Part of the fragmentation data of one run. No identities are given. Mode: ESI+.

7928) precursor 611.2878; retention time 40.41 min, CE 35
{"ions": [[450.258, 100.0], [399.351, 85.8], [449.258, 66.3], [398.240, 60.2], [579.301, 45.2], [397.183, 32.3], [448.328, 20.3], [438.260, 13.5], [195.029, 11.8], [367.253, 11.8], [366.155, 10.0], [437.222, 9.5], [196.134, 9.1], [365.162, 8.5], [369.223, 7.8], [593.438, 7.5], [370.248, 7.0], [436.236, 5.5], [237.245, 5.5], [578.512, 4.8], [236.175, 4.7], [368.274, 4.5]]}

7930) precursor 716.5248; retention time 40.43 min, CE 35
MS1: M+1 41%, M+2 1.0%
{"ions": [[575.400, 100.0]]}

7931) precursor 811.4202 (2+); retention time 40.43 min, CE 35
{"ions": [[736.754, 100.0], [680.214, 58.8], [737.413, 34.3], [788.493, 26.8], [1165.528, 23.0], [680.964, 18.4], [666.219, 13.2], [722.811, 11.2], [793.541, 10.4], [1222.473, 10.1], [1164.489, 9.8], [1066.559, 8.9], [728.151, 7.8], [1166.481, 7.5], [1065.436, 6.7], [995.439, 5.6], [723.498, 4.9], [802.085, 4.5], [667.040, 4.4], [1221.494, 4.2], [738.073, 4.2], [1223.479, 3.4]]}

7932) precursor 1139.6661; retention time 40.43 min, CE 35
{"ions": [[1081.563, 100.0], [1121.580, 41.1], [1010.592, 6.2], [1082.602, 5.0], [1111.616, 2.9], [1053.464, 2.6], [879.474, 1.6], [1122.605, 1.3]]}

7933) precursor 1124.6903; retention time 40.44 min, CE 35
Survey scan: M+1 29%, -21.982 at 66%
{"ions": [[1066.599, 100.0], [1065.598, 25.2], [1106.650, 21.8], [1105.809, 6.2], [995.563, 6.0], [1067.518, 3.5], [1038.685, 3.4], [1096.554, 3.0], [994.514, 2.1], [864.507, 2.1], [1062.504, 2.0], [899.494, 1.3], [1095.716, 1.2], [949.795, 1.1], [1107.726, 1.1]]}

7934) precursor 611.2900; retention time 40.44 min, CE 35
{"ions": [[450.245, 100.0], [399.220, 93.4], [398.222, 64.9], [449.238, 62.2], [397.277, 41.7], [579.319, 39.3], [448.239, 17.7], [195.025, 11.5], [366.338, 11.2], [437.192, 11.1], [438.245, 10.3], [196.130, 10.2], [367.254, 7.3], [370.218, 7.1], [578.635, 6.8], [369.283, 6.0], [436.164, 5.7], [594.373, 5.6], [197.156, 5.3], [365.232, 5.2], [236.188, 4.7], [237.166, 4.6]]}

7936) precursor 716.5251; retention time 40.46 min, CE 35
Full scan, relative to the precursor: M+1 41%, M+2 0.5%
{"ions": [[575.462, 100.0]]}

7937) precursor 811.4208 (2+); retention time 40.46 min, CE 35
{"ions": [[736.933, 100.0], [680.587, 42.7], [1165.515, 18.7], [666.445, 12.5], [723.107, 12.4], [788.308, 12.2], [679.936, 11.2], [794.018, 8.6], [1222.589, 6.3], [1164.442, 6.1], [788.992, 5.9], [1066.403, 5.5], [1166.585, 4.8], [737.954, 4.7], [1065.395, 4.3], [995.432, 3.6], [665.827, 3.3], [1067.563, 2.9], [1221.535, 2.7], [728.578, 2.7], [801.920, 2.6], [727.791, 2.4]]}

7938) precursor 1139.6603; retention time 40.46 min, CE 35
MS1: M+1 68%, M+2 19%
{"ions": [[1081.552, 100.0], [1121.571, 35.0], [1010.614, 4.2], [1053.519, 3.9], [1082.571, 3.1], [1111.542, 2.5], [1122.541, 1.1], [879.381, 1.1], [914.480, 1.0]]}

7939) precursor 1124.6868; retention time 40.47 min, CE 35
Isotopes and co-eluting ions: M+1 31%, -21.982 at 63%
{"ions": [[1066.636, 100.0], [1106.491, 31.7], [1065.824, 30.1], [995.593, 8.2], [1038.584, 4.3], [1067.705, 4.0], [1096.622, 3.9], [864.459, 2.7], [994.527, 2.2], [1062.719, 1.6], [899.539, 1.4], [949.631, 1.4], [1107.616, 1.3], [863.385, 1.2]]}

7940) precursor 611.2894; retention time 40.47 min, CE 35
{"ions": [[450.235, 100.0], [399.334, 81.4], [398.363, 70.9], [449.215, 63.3], [579.264, 40.5], [397.275, 36.3], [448.299, 24.5], [195.146, 14.8], [366.260, 11.7], [437.193, 11.4], [438.314, 10.7], [196.071, 10.2], [367.350, 8.2], [436.212, 7.9], [369.273, 7.9], [370.169, 7.8], [365.215, 6.3], [593.287, 5.4], [236.163, 4.7], [594.157, 4.5], [174.097, 4.5], [197.168, 4.3]]}

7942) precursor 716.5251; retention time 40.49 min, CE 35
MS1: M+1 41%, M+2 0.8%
{"ions": [[575.444, 100.0]]}

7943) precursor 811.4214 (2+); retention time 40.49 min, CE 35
{"ions": [[736.763, 100.0], [680.183, 44.9], [737.474, 32.1], [788.564, 22.5], [1165.497, 19.6], [680.953, 18.5], [722.775, 15.3], [793.645, 11.1], [666.222, 10.9], [1222.498, 10.5], [1164.540, 8.3], [1066.476, 7.7], [1166.504, 7.6], [728.180, 6.4], [723.494, 4.8], [666.967, 4.4], [1065.396, 4.0], [995.465, 3.9], [1221.391, 3.3], [994.280, 3.3], [801.990, 2.7], [794.469, 2.7]]}

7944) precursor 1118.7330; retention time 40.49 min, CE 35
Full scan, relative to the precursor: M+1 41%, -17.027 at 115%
{"ions": [[795.562, 100.0], [926.422, 96.9], [894.190, 44.8], [619.346, 33.4], [666.236, 32.2]]}

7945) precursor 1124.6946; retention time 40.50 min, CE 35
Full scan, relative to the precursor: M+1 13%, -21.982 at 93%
{"ions": [[1066.598, 100.0], [1065.614, 52.8], [1106.643, 23.1], [1105.736, 13.8], [995.594, 6.8], [994.554, 4.1], [1038.605, 3.7], [1096.620, 3.4], [1067.667, 2.5], [1037.666, 2.0], [864.484, 2.0], [1095.648, 1.7], [863.448, 1.7], [899.688, 1.7], [898.703, 1.6], [949.566, 1.4], [1062.782, 1.2], [882.573, 1.1]]}

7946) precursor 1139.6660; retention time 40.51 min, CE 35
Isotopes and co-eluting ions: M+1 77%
{"ions": [[1081.565, 100.0], [1121.608, 36.9], [1010.530, 4.5], [1082.581, 4.3], [1053.587, 2.3], [1111.624, 2.3], [914.525, 1.9], [879.344, 1.1]]}

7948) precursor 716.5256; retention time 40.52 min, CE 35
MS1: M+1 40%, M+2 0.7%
{"ions": [[575.465, 100.0]]}

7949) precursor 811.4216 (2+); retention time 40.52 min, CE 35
{"ions": [[736.752, 100.0], [680.223, 54.2], [737.546, 31.5], [788.563, 19.9], [666.180, 15.2], [1165.474, 14.3], [681.005, 14.0], [722.776, 12.0], [793.695, 9.7], [1164.592, 8.3], [1222.572, 7.8], [1065.443, 6.9], [1066.355, 6.6], [1166.536, 5.4], [723.534, 4.8], [728.008, 4.7], [1221.512, 4.4], [802.207, 3.7], [995.517, 3.2], [667.079, 3.0], [1223.517, 2.8], [1067.443, 2.7]]}

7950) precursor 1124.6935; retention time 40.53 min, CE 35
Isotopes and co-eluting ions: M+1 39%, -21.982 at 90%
{"ions": [[1066.631, 100.0], [1065.771, 38.4], [1106.648, 26.7], [1105.775, 7.8], [995.567, 7.2], [1096.583, 4.0], [1038.629, 4.0], [1067.534, 3.5], [994.554, 2.9], [864.571, 2.5], [899.535, 1.8], [1062.740, 1.7], [863.493, 1.5], [949.658, 1.3], [1037.674, 1.3], [882.557, 1.2], [1095.565, 1.0]]}

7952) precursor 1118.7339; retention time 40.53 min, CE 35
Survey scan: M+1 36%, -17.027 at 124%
{"ions": [[760.022, 100.0], [892.346, 90.3], [831.353, 68.9], [615.424, 66.5], [938.552, 61.8], [502.351, 56.3], [1059.915, 53.2], [1015.473, 49.2], [1075.393, 44.2], [609.227, 43.3], [956.543, 42.8], [813.220, 39.1], [850.628, 25.4], [776.866, 21.9], [1100.588, 18.5], [530.477, 14.3]]}

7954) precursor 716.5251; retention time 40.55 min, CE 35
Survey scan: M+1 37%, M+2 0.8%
{"ions": [[575.432, 100.0]]}

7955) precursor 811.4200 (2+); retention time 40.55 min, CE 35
{"ions": [[737.031, 100.0], [680.250, 39.8], [1165.469, 16.7], [723.035, 15.0], [680.991, 14.0], [788.279, 13.9], [666.223, 13.5], [736.326, 11.7], [793.658, 9.4], [1222.525, 8.8], [788.913, 8.4], [1164.504, 6.2], [1066.417, 5.8], [1166.553, 5.4], [995.512, 4.2], [1065.355, 4.1], [1221.637, 3.6], [802.124, 3.6], [727.976, 3.4], [666.932, 3.3], [794.462, 3.3], [1223.521, 2.4]]}

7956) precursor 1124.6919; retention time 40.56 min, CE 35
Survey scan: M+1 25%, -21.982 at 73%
{"ions": [[1066.597, 100.0], [1065.577, 27.1], [1106.624, 23.4], [995.577, 6.7], [1105.801, 6.1], [1096.719, 3.5], [1067.617, 3.2], [1038.582, 3.0], [864.482, 1.9], [994.684, 1.8], [1062.804, 1.3], [949.522, 1.2], [1095.786, 1.2], [899.524, 1.1], [863.391, 1.0]]}

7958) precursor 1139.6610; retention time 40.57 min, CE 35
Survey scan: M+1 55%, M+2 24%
{"ions": [[1081.553, 100.0], [1121.572, 35.0], [1010.568, 3.8], [1111.625, 3.2], [1082.645, 3.1], [1053.583, 2.6], [1122.473, 1.3], [914.462, 1.2]]}

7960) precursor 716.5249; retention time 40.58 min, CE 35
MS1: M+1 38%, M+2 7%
{"ions": [[575.425, 100.0]]}

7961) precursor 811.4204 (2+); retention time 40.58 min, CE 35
{"ions": [[736.942, 100.0], [680.257, 38.7], [1165.506, 17.3], [788.266, 12.9], [666.232, 12.5], [680.957, 12.3], [793.789, 10.7], [722.855, 8.4], [788.903, 7.8], [1164.472, 7.7], [728.094, 6.5], [1066.374, 6.5], [1222.553, 5.7], [1166.479, 4.2], [1065.455, 3.2], [723.526, 3.1], [994.392, 3.1], [666.923, 3.0], [1221.573, 2.7], [538.303, 2.5], [995.556, 2.2], [456.209, 2.0]]}

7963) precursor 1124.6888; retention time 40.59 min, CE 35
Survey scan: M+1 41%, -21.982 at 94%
{"ions": [[1066.581, 100.0], [1065.566, 38.4], [1106.667, 22.1], [1105.854, 13.4], [995.567, 7.1], [1038.681, 4.0], [1096.703, 3.9], [994.547, 3.6], [1067.687, 2.1], [864.478, 1.9], [899.663, 1.6], [1037.611, 1.5], [949.600, 1.4], [1062.736, 1.3], [1095.624, 1.1], [863.412, 1.0]]}

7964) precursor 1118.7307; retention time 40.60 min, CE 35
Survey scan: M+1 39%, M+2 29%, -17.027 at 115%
{"ions": [[610.340, 100.0], [805.916, 54.9], [584.252, 37.8], [834.588, 31.3], [794.714, 26.1], [876.617, 9.4], [1074.099, 6.8]]}

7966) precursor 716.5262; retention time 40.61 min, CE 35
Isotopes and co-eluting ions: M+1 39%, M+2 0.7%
{"ions": [[575.426, 100.0]]}

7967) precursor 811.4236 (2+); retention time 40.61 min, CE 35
{"ions": [[736.789, 100.0], [680.480, 52.0], [737.497, 38.7], [1165.531, 17.9], [788.312, 16.6], [666.572, 15.6], [793.588, 14.3], [679.800, 11.4], [1222.531, 10.0], [722.764, 9.2], [1164.596, 9.2], [788.962, 8.3], [1166.655, 6.8], [1066.495, 6.4], [728.189, 6.1], [995.433, 4.7], [681.601, 4.3], [723.413, 4.3], [665.901, 4.3], [308.184, 3.9], [1065.523, 3.6], [802.167, 3.1]]}

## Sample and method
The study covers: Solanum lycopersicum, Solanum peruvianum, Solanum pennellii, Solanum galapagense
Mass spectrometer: LTQ-FT (Thermo Fisher Scientific)
This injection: cultivar: LA0372; organism: Solanum peruvianum; tissue: fruit
Project: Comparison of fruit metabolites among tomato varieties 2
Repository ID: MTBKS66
